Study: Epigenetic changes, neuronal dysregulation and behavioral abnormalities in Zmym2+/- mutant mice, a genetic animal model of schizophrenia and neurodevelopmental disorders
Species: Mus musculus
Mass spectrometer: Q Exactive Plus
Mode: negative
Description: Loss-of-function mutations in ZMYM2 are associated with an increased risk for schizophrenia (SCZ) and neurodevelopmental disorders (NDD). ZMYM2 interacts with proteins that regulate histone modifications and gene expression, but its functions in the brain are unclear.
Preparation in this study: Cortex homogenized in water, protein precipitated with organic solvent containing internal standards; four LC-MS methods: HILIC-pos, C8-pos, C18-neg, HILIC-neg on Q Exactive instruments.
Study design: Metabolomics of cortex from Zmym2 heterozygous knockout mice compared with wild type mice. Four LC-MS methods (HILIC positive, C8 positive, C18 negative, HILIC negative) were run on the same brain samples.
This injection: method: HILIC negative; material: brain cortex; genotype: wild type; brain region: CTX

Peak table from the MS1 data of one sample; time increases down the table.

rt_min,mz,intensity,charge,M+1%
3.83,444.242,1.7e5,-,-
3.83,189.034,1.7e5,-,-
3.83,201.802,1.6e5,-,-
3.83,160.062,5.3e5,-,-
3.83,327.016,1.5e5,-,-
3.83,364.913,1.4e5,-,-
3.84,313.006,3.6e5,-,-
3.84,75.009,1.4e5,-,-
3.84,108.902,1.3e5,-,-
3.84,222.012,7.4e5,-,-
3.84,270.976,4.8e5,-,-
3.84,304.946,1.8e5,-,-
3.84,269.979,1.5e5,-,-
3.85,126.020,1.2e6,-,-
3.85,94.925,1.2e6,-,-
3.85,72.943,9.0e5,-,-
3.85,225.026,7.3e5,-,-
3.85,247.041,4.8e5,-,-
3.85,321.131,4.6e5,-,-
3.85,115.021,3.8e5,-,-
3.85,148.991,3.7e5,-,-
3.85,143.046,1.4e5,-,-
3.85,325.019,3.0e5,-,-
3.85,280.979,2.2e5,-,-
3.85,305.069,1.3e5,-,-
3.86,168.837,1.3e5,-,-
3.86,94.925,1.2e6,-,-
3.86,525.349,1.1e6,1,32
3.86,72.943,8.8e5,-,-
3.86,293.034,7.1e5,-,-
3.86,162.839,4.4e5,-,-
3.86,531.323,3.5e5,-,-
3.86,464.303,3.4e5,1,38
3.86,350.110,2.7e5,-,-
3.86,584.279,2.4e5,-,-
3.86,268.902,2.3e5,-,-
3.86,218.092,1.9e5,-,-
3.86,319.056,1.8e5,-,-
3.86,165.838,1.8e5,-,-
3.86,593.343,1.5e5,-,-
3.86,584.246,1.4e5,-,-
3.86,210.843,1.3e5,-,-
3.86,192.998,1.3e5,-,-
3.86,70.946,1.1e6,-,-
3.86,131.046,9.8e5,-,-
3.86,128.999,9.7e5,-,-
3.86,160.842,4.5e5,-,-
3.86,504.304,1.8e5,-,-
3.86,132.868,1.5e5,-,-
3.86,506.301,1.3e5,-,-
3.87,197.808,1.1e6,-,-
3.87,195.811,9.1e5,-,-
3.87,134.895,7.3e5,-,-
3.87,526.286,5.8e5,1,27
3.87,249.038,2.4e5,-,-
3.87,164.836,1.7e5,-,-
3.87,339.035,1.4e5,-,-
3.87,129.020,1.2e6,-,-
3.87,334.083,7.2e5,-,-
3.87,582.282,5.9e5,1,35
3.87,546.304,2.6e5,-,-
3.87,254.080,2.5e5,-,-
3.87,135.031,2.4e5,-,-
3.87,344.147,2.2e5,-,-
3.87,146.867,2.2e5,-,-
3.87,144.870,1.8e5,-,-
3.87,132.993,1.5e5,-,-
3.87,166.999,1.4e5,-,-
3.87,186.026,1.3e5,-,-
3.88,128.030,4.3e5,-,-
3.88,503.279,1.7e5,-,-
3.88,135.895,1.7e5,-,-
3.88,190.072,1.7e5,-,-
3.88,106.981,3.8e5,-,-
3.88,136.892,2.7e5,-,-
3.89,99.009,3.4e5,-,-
3.89,76.970,2.8e5,-,-
3.89,461.269,2.5e5,-,-
3.89,185.022,1.4e6,-,-
3.89,94.925,1.1e6,-,-
3.89,174.017,4.2e5,-,-
3.89,293.176,3.4e5,-,-
3.89,231.099,3.0e5,-,-
3.89,158.912,3.0e5,-,-
3.89,278.071,2.8e5,-,-
3.89,74.940,1.6e5,-,-
3.89,260.060,1.4e5,-,-
3.89,212.024,1.4e5,-,-
3.89,72.046,1.4e5,-,-
3.89,114.020,1.1e6,-,-
3.89,152.884,2.6e5,-,-
3.89,110.985,2.3e5,-,-
3.89,217.790,2.2e5,-,-
3.89,100.040,2.0e5,-,-
3.89,218.415,1.7e5,-,-
3.89,143.035,1.3e5,-,-
3.90,322.078,4.9e5,-,-
3.90,400.055,1.7e5,-,-
3.90,124.999,3.4e5,-,-
3.90,95.025,2.1e5,-,-
